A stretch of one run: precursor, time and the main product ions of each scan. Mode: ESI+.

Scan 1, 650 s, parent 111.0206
peak_list = [(56.9655, 2), (59.8879, 1), (74.9682, 1), (77.9995, 2), (78.9996, 27), (79.0185, 4), (88.0048, 100), (97.0100, 10), (98.9616, 2)]

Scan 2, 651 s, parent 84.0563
peak_list = [(56.0502, 42), (84.0562, 100)]

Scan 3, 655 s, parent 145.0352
peak_list = [(52.0542, 2), (60.9873, 3), (62.9298, 14), (79.0080, 2), (86.9681, 2), (89.0208, 2), (93.0368, 3), (103.9560, 14), (104.0091, 9), (121.9664, 100), (122.0195, 90), (145.0354, 9)]

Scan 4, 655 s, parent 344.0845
peak_list = [(166.9460, 13), (168.9251, 2), (176.9306, 7), (180.9246, 3), (183.9120, 2), (184.9564, 2), (193.7896, 2), (194.9408, 100), (209.9281, 2), (212.9512, 33), (217.9568, 71), (218.9326, 2), (233.8627, 2), (235.9673, 14), (258.9828, 7), (265.0187, 5), (280.0416, 3), (283.0299, 4)]

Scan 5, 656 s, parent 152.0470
peak_list = [(69.9941, 4), (70.0132, 1), (78.9996, 17), (79.0185, 15), (88.0048, 100), (91.0092, 3), (97.0101, 12), (100.0110, 2), (100.0144, 8), (110.0686, 1), (111.0207, 37), (115.9644, 11), (116.9722, 3), (128.0195, 2), (129.0201, 3), (133.9748, 8), (138.9802, 9)]

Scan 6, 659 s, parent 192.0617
peak_list = [(68.9828, 3), (72.0451, 3), (82.0144, 6), (86.9930, 3), (96.9955, 4), (100.0247, 8), (109.0653, 2), (110.0091, 32), (118.9841, 2), (123.9647, 7), (128.0195, 100), (128.0487, 2), (141.9588, 2), (146.0300, 11), (146.9804, 2), (151.0245, 2), (151.0353, 15), (169.0347, 4)]

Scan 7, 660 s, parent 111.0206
peak_list = [(56.9654, 2), (60.0450, 2), (71.0026, 2), (78.9996, 34), (88.0048, 100), (97.0100, 10), (98.9615, 2)]

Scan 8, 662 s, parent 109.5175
peak_list = [(54.9038, 1), (56.9655, 2), (60.0452, 2), (69.9942, 1), (78.9996, 19), (79.0186, 5), (79.9973, 13), (80.0347, 1), (88.0048, 100), (89.0026, 64), (91.0065, 1), (97.0100, 10), (98.0078, 7)]

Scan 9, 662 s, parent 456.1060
peak_list = [(330.9985, 3), (331.0341, 4), (349.0446, 10), (356.0417, 3), (359.0285, 10), (360.0380, 4), (363.0247, 15), (374.0172, 6), (374.0550, 4), (377.0403, 15), (378.0476, 5), (387.0354, 4), (391.0197, 77), (392.0650, 5), (392.1019, 8), (400.0322, 3), (406.0432, 100), (415.0805, 19)]

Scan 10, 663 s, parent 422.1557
peak_list = [(217.1525, 3), (309.0848, 5), (326.0872, 4), (327.0956, 6), (344.0984, 14), (345.1057, 9), (346.1131, 4), (358.0355, 2), (358.1137, 10), (368.1226, 8), (372.0933, 6), (376.1243, 54), (381.0513, 3), (381.1291, 10), (390.1032, 2), (394.1349, 6), (399.1403, 100), (422.1573, 11)]

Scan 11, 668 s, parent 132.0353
peak_list = [(78.9995, 11), (79.0184, 5), (79.9972, 8), (84.8696, 2), (88.0048, 100), (89.0025, 66), (97.0099, 8), (98.0078, 5), (100.0143, 7), (111.0204, 5), (112.0182, 7), (115.9644, 11), (116.9723, 5), (117.9597, 8), (122.0193, 3), (129.1100, 2)]

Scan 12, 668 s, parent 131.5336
peak_list = [(50.9735, 2), (51.9497, 2), (54.0070, 2), (57.0567, 2), (78.9996, 22), (79.0186, 5), (88.0048, 100), (91.0091, 3), (97.0100, 15), (101.1198, 2), (115.9643, 13), (116.9722, 4), (119.1589, 2), (122.0194, 4)]

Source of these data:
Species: Gossypium
Instrument: Q Exactive
Preparation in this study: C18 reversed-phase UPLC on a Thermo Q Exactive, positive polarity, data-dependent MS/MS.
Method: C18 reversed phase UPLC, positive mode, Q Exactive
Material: cotton leaves
Title: Massive Cotton pos gutcontent faeces
Repository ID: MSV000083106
